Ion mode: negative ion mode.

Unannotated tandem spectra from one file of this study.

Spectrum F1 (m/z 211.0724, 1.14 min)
abundant (over 40%): 211.073 167.083.

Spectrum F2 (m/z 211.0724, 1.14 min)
abundant (over 40%): 211.073 167.083.

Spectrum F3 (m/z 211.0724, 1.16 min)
abundant (over 40%): 211.072.

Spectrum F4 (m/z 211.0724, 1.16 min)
abundant (over 40%): 211.073 167.083.

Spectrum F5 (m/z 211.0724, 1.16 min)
abundant (over 40%): 211.073 167.083.

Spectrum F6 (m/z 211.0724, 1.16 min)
abundant (over 40%): 211.073 167.083.

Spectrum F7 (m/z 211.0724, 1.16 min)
abundant (over 40%): 211.072 167.083.

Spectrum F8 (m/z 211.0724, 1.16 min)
abundant (over 40%): 211.072 167.083.

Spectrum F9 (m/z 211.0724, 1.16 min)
abundant (over 40%): 211.073 167.083.

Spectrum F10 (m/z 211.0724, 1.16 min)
abundant (over 40%): 211.072 167.083.

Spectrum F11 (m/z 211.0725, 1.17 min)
abundant (over 40%): 211.073 167.083.

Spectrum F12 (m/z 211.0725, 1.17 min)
abundant (over 40%): 211.073 167.083.

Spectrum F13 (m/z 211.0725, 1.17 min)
abundant (over 40%): 211.073 167.083.

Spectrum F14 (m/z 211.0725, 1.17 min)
abundant (over 40%): 211.073 167.083.

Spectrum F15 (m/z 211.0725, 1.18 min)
abundant (over 40%): 211.073 167.083.

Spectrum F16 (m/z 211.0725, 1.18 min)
abundant (over 40%): 211.073 167.083.

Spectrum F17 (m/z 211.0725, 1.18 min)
abundant (over 40%): 211.073 167.083.

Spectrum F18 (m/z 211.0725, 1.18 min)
abundant (over 40%): 211.073 167.083.

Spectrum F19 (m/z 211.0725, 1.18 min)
abundant (over 40%): 211.073 167.083.

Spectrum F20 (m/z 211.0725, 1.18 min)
abundant (over 40%): 211.072 167.082.

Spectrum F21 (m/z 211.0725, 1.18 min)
abundant (over 40%): 211.073 167.083.

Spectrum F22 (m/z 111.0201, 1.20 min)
abundant (over 40%): 111.020.

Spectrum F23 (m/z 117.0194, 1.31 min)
abundant (over 40%): 73.029.

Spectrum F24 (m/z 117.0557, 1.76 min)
abundant (over 40%): 87.045.

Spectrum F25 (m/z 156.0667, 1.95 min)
abundant (over 40%): 156.067. low abundance (up to 10%): 114.056.

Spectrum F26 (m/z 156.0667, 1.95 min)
abundant (over 40%): 156.067 114.056.

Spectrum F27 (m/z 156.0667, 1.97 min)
abundant (over 40%): 156.067 114.056.

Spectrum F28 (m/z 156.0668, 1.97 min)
abundant (over 40%): 156.067. low abundance (up to 10%): 114.056.

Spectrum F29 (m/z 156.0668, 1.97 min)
abundant (over 40%): 156.067 114.056.

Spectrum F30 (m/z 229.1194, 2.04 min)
abundant (over 40%): 229.120 187.109.

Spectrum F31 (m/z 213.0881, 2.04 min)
abundant (over 40%): 213.088.

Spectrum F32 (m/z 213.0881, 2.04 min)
abundant (over 40%): 213.088 169.098.

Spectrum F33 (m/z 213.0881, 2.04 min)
abundant (over 40%): 213.088 169.098.

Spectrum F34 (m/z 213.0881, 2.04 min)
abundant (over 40%): 213.088 169.098.

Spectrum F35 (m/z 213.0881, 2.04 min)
abundant (over 40%): 213.089 169.099.

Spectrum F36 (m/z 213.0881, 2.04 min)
abundant (over 40%): 213.089 169.098.

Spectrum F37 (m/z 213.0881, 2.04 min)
abundant (over 40%): 213.089 169.098.

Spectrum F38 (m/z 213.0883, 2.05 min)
abundant (over 40%): 213.088 169.098.

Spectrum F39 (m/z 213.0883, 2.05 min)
abundant (over 40%): 213.089 169.099.

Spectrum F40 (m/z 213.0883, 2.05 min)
abundant (over 40%): 213.089 169.098.

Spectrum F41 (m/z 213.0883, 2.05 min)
abundant (over 40%): 213.089 169.099.

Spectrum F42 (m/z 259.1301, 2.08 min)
abundant (over 40%): 259.130 215.104.

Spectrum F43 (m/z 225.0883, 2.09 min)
abundant (over 40%): 225.089 181.099.

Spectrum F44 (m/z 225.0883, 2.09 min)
abundant (over 40%): 225.089 181.099.

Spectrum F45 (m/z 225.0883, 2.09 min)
abundant (over 40%): 225.088 181.099.

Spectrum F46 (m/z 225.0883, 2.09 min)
abundant (over 40%): 225.089 181.098.

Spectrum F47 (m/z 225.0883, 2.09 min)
abundant (over 40%): 225.089 181.099.

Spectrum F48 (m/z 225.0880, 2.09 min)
abundant (over 40%): 225.088 181.098.

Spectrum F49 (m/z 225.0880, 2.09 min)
abundant (over 40%): 225.088 181.098.

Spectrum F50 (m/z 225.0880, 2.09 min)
abundant (over 40%): 225.088 181.098.

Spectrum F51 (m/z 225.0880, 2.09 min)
abundant (over 40%): 225.088 181.098.

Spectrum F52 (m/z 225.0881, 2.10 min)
abundant (over 40%): 225.089 181.099.

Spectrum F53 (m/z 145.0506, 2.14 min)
abundant (over 40%): 145.051 144.067. low abundance (up to 10%): 145.070.

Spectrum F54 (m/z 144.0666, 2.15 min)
abundant (over 40%): 144.067. less abundant (10 to 40%): 100.077.

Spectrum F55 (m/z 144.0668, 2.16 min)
abundant (over 40%): 144.067.

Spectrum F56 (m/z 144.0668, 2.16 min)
abundant (over 40%): 144.067 144.046.

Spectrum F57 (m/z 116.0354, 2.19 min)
abundant (over 40%): 74.025.

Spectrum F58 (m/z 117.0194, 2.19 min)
abundant (over 40%): 117.019.

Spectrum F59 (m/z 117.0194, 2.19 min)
abundant (over 40%): 73.029. less abundant (10 to 40%): 117.020.

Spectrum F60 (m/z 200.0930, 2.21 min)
abundant (over 40%): 200.093 128.072.

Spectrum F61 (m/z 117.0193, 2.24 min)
abundant (over 40%): 73.029.

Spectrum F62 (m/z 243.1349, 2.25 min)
abundant (over 40%): 243.135. less abundant (10 to 40%): 102.056.

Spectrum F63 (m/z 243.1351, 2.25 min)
abundant (over 40%): 243.135. less abundant (10 to 40%): 102.056.

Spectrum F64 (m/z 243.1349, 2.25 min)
abundant (over 40%): 243.135 102.056.

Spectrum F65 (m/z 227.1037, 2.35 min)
abundant (over 40%): 227.104.

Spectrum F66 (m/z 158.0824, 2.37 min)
abundant (over 40%): 158.082. less abundant (10 to 40%): 116.072.

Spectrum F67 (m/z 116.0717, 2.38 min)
abundant (over 40%): 116.072 115.921.

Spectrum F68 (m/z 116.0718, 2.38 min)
abundant (over 40%): 116.072 115.921.

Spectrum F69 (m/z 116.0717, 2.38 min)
abundant (over 40%): 116.072 99.926.

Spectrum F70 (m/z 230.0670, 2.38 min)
abundant (over 40%): 230.067.

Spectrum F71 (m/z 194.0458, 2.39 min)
abundant (over 40%): 194.046.

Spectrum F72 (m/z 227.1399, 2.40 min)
abundant (over 40%): 227.140.

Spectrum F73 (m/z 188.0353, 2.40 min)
abundant (over 40%): 188.035.

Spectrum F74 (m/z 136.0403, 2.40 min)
abundant (over 40%): 136.040.
